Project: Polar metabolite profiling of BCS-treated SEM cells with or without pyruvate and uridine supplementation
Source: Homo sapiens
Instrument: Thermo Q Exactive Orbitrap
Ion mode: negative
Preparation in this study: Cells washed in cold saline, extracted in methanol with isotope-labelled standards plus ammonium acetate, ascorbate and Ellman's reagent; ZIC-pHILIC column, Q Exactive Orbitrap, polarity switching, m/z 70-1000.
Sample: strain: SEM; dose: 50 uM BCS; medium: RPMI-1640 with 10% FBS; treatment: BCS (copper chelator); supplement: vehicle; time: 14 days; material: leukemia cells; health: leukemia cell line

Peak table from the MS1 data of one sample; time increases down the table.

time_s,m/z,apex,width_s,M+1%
1082,189.008,1.1e5,18,-
1082,335.059,9.8e4,22,-
1082,458.909,8.9e4,10,-
1082,661.450,8.7e4,10,-
1082,282.940,8.0e4,13,-
1082,115.001,7.5e4,7,-
1083,683.443,5.1e5,16,-
1083,666.783,4.6e5,18,-
1083,580.313,2.6e5,11,-
1083,469.852,7.9e4,22,-
1083,540.820,6.1e4,9,-
1083,482.870,1.4e6,23,10
1083,144.975,1.2e6,32,-
1083,336.900,1.2e6,25,-
1083,164.978,1.1e6,32,-
1083,402.872,1.1e6,25,-
1083,526.827,9.5e5,16,-
1083,296.907,9.4e5,25,-
1083,362.891,8.9e5,20,-
1083,296.919,8.7e5,26,-
1083,950.692,7.7e5,19,-
1083,633.296,6.8e5,19,-
1083,402.884,6.2e5,25,-
1083,228.943,6.2e5,25,-
1083,613.300,6.0e5,20,-
1083,91.639,5.5e5,19,-
1083,162.967,5.0e5,29,-
1083,614.803,4.8e5,21,-
1083,392.855,4.4e5,20,-
1083,400.895,4.2e5,23,-
1083,898.210,3.7e5,15,-
1083,99.006,3.6e5,23,-
1083,182.989,3.1e5,31,-
1083,825.395,3.0e5,9,-
1083,156.955,2.8e5,20,-
1083,754.421,2.6e5,10,-
1083,454.351,2.4e5,12,53
1083,228.916,2.4e5,6,-
1083,654.792,2.2e5,19,-
1083,694.761,2.0e5,6,-
1083,440.891,1.9e5,6,-
1083,82.086,1.8e5,6,-
1083,284.958,1.6e5,18,-
1083,228.950,1.5e5,25,-
1083,246.942,1.5e5,16,-
1083,123.003,1.5e5,29,-
1083,608.789,1.3e5,8,-
1083,71.012,1.1e5,16,-
1083,654.301,1.1e5,7,-
1083,109.040,1.0e5,6,-
1083,100.219,1.0e5,23,-
1083,417.861,1.0e5,20,-
1083,418.903,7.3e4,4,-
1084,334.938,1.7e5,28,-
1084,648.120,1.3e5,9,-
1084,401.079,9.5e4,4,-
1084,352.945,9.1e4,7,-
1084,189.943,1.0e6,31,-
1084,860.052,6.7e5,20,-
1084,269.958,6.3e5,29,-
1084,696.774,3.4e5,9,-
1084,188.948,3.3e5,16,-
1084,122.972,3.0e5,19,-
1084,176.976,2.5e5,31,-
1084,122.971,2.2e5,18,-
1084,832.744,1.9e5,16,-
1084,752.759,1.7e5,9,-
1084,315.401,1.4e5,12,-
1084,136.983,1.4e5,18,-
1084,400.832,1.3e5,7,-
1084,163.994,1.3e5,29,-
1084,400.658,1.1e5,10,-
1084,384.875,9.9e4,13,-
1084,87.974,9.6e4,15,-
1084,509.841,8.9e4,19,-
1084,325.184,6.8e4,6,-
1086,580.813,2.2e5,13,-
1086,294.869,1.9e5,26,-
1086,228.908,1.6e5,31,-
1086,228.955,1.5e5,27,-
1086,400.825,1.5e5,7,-
1086,228.913,1.4e5,7,-
1086,374.889,7.0e4,10,-
1086,864.723,9.4e5,20,-
1086,164.964,6.7e5,32,-
1086,484.849,6.0e5,23,-
1086,772.750,4.3e5,19,-
1086,228.941,4.0e5,29,-
1086,162.965,3.8e5,25,-
1086,944.026,3.5e5,9,-
1086,295.405,3.3e5,23,-
1086,706.783,2.4e5,20,-
1086,400.890,2.4e5,12,-
1086,628.831,2.2e5,6,-
1086,860.720,2.0e5,13,-
1086,720.768,2.0e5,20,-
1086,825.061,1.9e5,12,-
1086,909.713,1.5e5,15,-
1086,979.345,1.4e5,7,-
1086,188.956,1.3e5,13,-
1086,73.727,9.8e4,26,-
1087,334.736,7.7e4,7,-
1087,739.761,4.0e5,19,-
1087,548.828,3.4e5,22,-
1087,560.818,3.1e5,21,-
1087,408.884,2.6e5,8,-
1087,122.962,2.4e5,7,-
1087,838.396,2.2e5,9,-
1087,228.947,2.0e5,7,-
1087,388.887,2.0e5,13,-
1087,363.886,1.8e5,26,-
1087,375.922,1.6e5,13,-
1087,790.075,1.5e5,9,-
1087,684.111,1.3e5,6,-
1087,220.918,1.2e5,9,-
1087,674.299,1.2e5,6,-
1087,230.947,1.0e5,22,-
1089,449.861,6.5e4,9,-
1089,124.972,3.4e5,31,-
1089,188.930,3.0e5,10,-
1089,767.750,2.2e5,12,-
1089,403.878,2.0e5,19,-
1089,157.087,1.2e5,6,-
1089,129.055,1.2e5,6,-
1089,74.962,1.2e5,10,-
1089,478.857,1.2e5,31,-
1089,96.970,1.1e5,6,-
1089,189.008,9.7e4,13,-
1089,277.145,7.8e4,4,-
1090,527.829,6.4e4,6,-
1090,163.015,1.6e5,15,-
1090,73.978,1.4e5,7,-
1090,138.999,1.2e5,21,-
1090,909.037,1.2e5,7,-
1090,96.977,9.9e4,6,-
1092,124.001,2.8e5,7,-
1092,966.017,2.5e5,7,-
1092,162.904,1.4e5,9,-
1093,162.953,2.9e5,7,-
1093,188.931,2.3e5,13,-
1093,122.963,1.9e5,12,-
1093,350.930,9.5e4,7,-
1093,540.819,7.0e4,4,-
1093,386.881,6.4e4,7,-
1095,313.917,7.5e4,7,-
1095,112.988,6.6e4,43,-
1096,838.396,1.0e5,6,-
1096,154.947,8.4e4,18,-
1096,222.915,7.3e4,10,-
1097,266.929,1.4e5,16,-
1098,306.922,1.3e5,41,-
1098,200.957,1.3e5,15,-
1098,102.990,6.2e4,7,-
1099,162.953,1.9e5,7,-
1099,122.964,1.2e5,7,-
1101,138.941,4.8e5,6,-
1101,375.869,3.0e5,9,-
1101,693.765,1.7e5,7,18
1101,726.750,1.6e5,9,-
1101,779.733,1.3e5,7,-
1101,674.272,6.8e4,3,50
1102,673.768,2.1e5,7,16
1102,522.805,5.9e5,9,7
1102,355.873,4.4e5,7,12
1102,562.800,3.6e5,9,8
1102,840.705,2.5e5,9,-
1102,620.785,1.9e5,7,-
1102,746.746,1.6e5,7,-
1102,640.781,1.5e5,8,-
1102,832.715,1.5e5,6,-
1102,946.670,1.3e5,8,-
1102,567.801,1.3e5,6,20
1102,852.714,1.1e5,6,-
1102,799.730,9.5e4,7,-
1102,587.798,9.2e4,9,-
1102,885.698,8.7e4,7,-
1103,628.772,3.8e5,9,-
1103,668.764,1.2e5,10,-
1104,456.834,1.0e6,9,-
1104,408.855,4.7e5,10,-
1104,734.737,2.8e5,9,-
1104,326.908,1.2e5,9,-
1104,648.769,9.1e4,8,-
1104,432.873,8.6e4,9,-
1104,461.837,6.8e4,13,-
1105,284.898,1.2e5,9,-
1105,681.757,9.2e4,8,-
1105,286.916,1.5e5,11,-
1105,856.678,1.3e5,6,-
1105,288.895,1.1e5,10,-
1105,383.856,9.2e4,6,-
1105,392.880,8.5e4,10,-
1105,762.722,7.3e4,6,-
1105,636.759,7.2e4,5,43
1105,595.785,5.9e4,5,51
1106,644.746,1.6e5,6,18
1106,656.755,6.5e4,6,-
1107,72.970,8.3e5,6,-
1107,472.808,4.3e5,8,5
1107,538.779,2.8e5,8,7
1107,578.773,1.7e5,8,-
1107,750.713,1.4e5,8,-
1107,363.860,1.3e5,6,-
1107,424.828,1.3e5,6,24
1107,180.932,1.2e5,14,-
1107,220.944,1.2e5,16,-
1108,366.844,8.8e5,9,4
1108,432.816,7.3e5,8,6
1108,660.720,1.1e5,6,-
1108,766.687,8.8e4,6,-
1108,652.733,6.4e4,5,-
1109,554.755,1.8e5,8,10
1109,594.747,1.0e5,7,-
1110,448.789,5.1e5,8,7
1110,488.782,2.6e5,8,-
1110,304.869,9.9e4,10,-
1110,676.696,8.2e4,6,-
1110,490.780,6.1e4,6,-
1111,504.755,1.9e5,8,5
1111,570.729,1.7e5,6,-
1111,610.723,7.3e4,6,-
1111,382.818,6.2e5,8,4
1111,161.957,1.6e5,15,-
1111,156.952,1.6e5,18,-
1111,692.670,8.9e4,5,28
1111,302.890,8.4e4,9,-
1111,116.928,7.4e4,12,-
1113,342.825,1.2e6,11,4
1113,464.763,4.2e5,8,6
1113,194.908,3.3e5,15,-
1113,140.939,2.2e5,18,-
1113,200.942,1.6e5,18,-
1113,586.702,1.5e5,7,-
1113,520.729,1.4e5,10,-
1113,180.952,1.1e5,18,-
1113,708.643,7.0e4,6,-
1113,564.720,6.3e4,8,-
1113,626.696,6.2e4,8,-
1116,398.792,4.6e5,12,-
1116,602.676,9.4e4,11,-
1116,358.799,9.4e5,17,4
1116,480.737,3.4e5,12,9
1116,400.790,1.4e5,12,-
1116,536.702,1.1e5,22,-
1116,119.001,9.1e4,23,-
1116,116.928,8.4e4,8,-
1116,580.694,7.5e4,17,-
1116,210.882,6.0e4,20,-
1117,139.975,1.2e6,25,-
1117,320.843,1.7e5,17,-
1117,162.947,1.5e5,28,-
1117,216.916,6.9e4,20,-
1117,98.949,6.5e4,22,-
1119,414.766,3.8e5,19,4
1119,294.825,2.5e5,17,-
1119,618.652,1.1e5,23,-
1119,177.931,9.1e4,19,-
1119,240.857,6.4e4,16,-
1119,196.926,6.1e4,20,-
1120,496.711,2.8e5,22,-
1120,338.815,1.0e5,17,-
1120,156.913,2.0e5,20,-
1120,498.708,1.1e5,21,-
1120,141.974,9.4e4,25,-
1120,458.755,5.9e4,17,-
1122,292.827,1.0e6,17,2
1122,374.773,5.3e5,17,5
1122,336.817,3.4e5,16,5
1122,430.740,1.9e5,17,-
1122,74.968,1.5e5,28,-
1122,436.773,1.2e5,15,-
1122,596.668,8.7e4,20,-
1122,514.682,8.6e4,15,-
1122,634.625,8.0e4,17,-
1122,474.729,7.7e4,17,-
1122,552.676,7.5e4,21,-
1122,114.980,7.3e4,25,-
1122,298.861,7.3e4,18,-
1124,512.684,1.6e5,16,-
1124,432.738,8.6e4,17,-
1133,99.009,2.7e5,22,-
1138,112.988,6.9e4,9,-
1144,228.932,1.1e5,3,-
1144,350.870,1.1e5,3,-
1144,416.841,8.6e4,5,-
1144,448.789,8.3e4,13,-
1144,472.808,6.0e4,5,-
1147,112.988,6.0e4,13,-
1149,228.932,1.4e6,3,-
1149,244.906,7.3e5,3,-
1149,294.903,6.0e5,3,-
1149,310.877,5.4e5,3,-
1149,334.896,4.9e5,3,-
1149,188.939,4.8e5,6,-
1149,350.870,3.9e5,3,-
1149,178.934,3.4e5,6,-
1149,416.841,3.3e5,3,-
1149,326.851,2.2e5,17,-
1149,366.844,1.8e5,11,-
1149,456.834,1.7e5,5,-
1149,432.816,1.6e5,3,-
1149,472.808,8.5e4,3,-
1149,538.779,6.8e4,3,-
1150,89.024,5.8e5,19,-
1150,111.009,3.6e5,8,-
1155,94.993,3.6e5,53,-
1156,89.024,5.8e5,14,-
1166,112.988,6.6e4,13,-
1167,116.928,5.1e5,47,-
1167,99.009,2.5e5,9,-
1170,89.024,6.3e5,11,-
1170,94.993,3.5e5,19,-
1172,111.009,3.9e5,13,-
1181,111.009,3.9e5,14,-
1181,94.993,3.7e5,8,-
1181,334.896,9.9e4,9,-
1183,400.868,7.0e4,6,-
1185,89.024,5.9e5,14,-
1195,116.928,5.0e5,11,-
